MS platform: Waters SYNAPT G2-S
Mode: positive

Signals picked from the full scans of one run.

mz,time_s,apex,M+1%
100.970,1200,2.8e2,-
539.157,1200,2.4e2,-
255.977,1200,2.4e2,-
258.968,1200,2.3e2,-
169.132,1201,5.5e2,-
104.991,1201,4.1e2,-
171.148,1201,2.8e2,-
329.029,1201,2.6e2,-
297.044,1201,2.0e2,-
217.102,1202,2.9e2,-
423.194,1203,5.3e2,-
785.229,1203,3.9e2,-
726.222,1203,2.8e2,-
244.978,1204,2.4e2,-
286.307,1204,2.3e2,-
365.152,1204,2.2e2,-
333.038,1204,2.2e2,-
360.383,1204,2.1e2,-
247.002,1204,2.0e2,-
763.215,1205,4.8e2,-
786.220,1205,3.0e2,-
416.032,1205,2.7e2,-
531.525,1205,2.6e2,-
376.352,1205,2.5e2,-
727.220,1205,2.4e2,-
149.023,1205,2.3e2,-
262.978,1206,5.5e2,-
258.965,1206,4.1e2,-
209.152,1206,3.8e2,-
518.938,1206,2.4e2,-
115.956,1206,2.2e2,-
321.128,1206,2.1e2,-
257.959,1207,4.5e2,-
502.491,1207,4.1e2,-
344.979,1207,2.0e2,-
781.155,1208,3.7e2,-
500.475,1208,3.2e2,-
242.282,1208,2.3e2,-
725.227,1208,2.2e2,-
537.163,1209,6.2e2,-
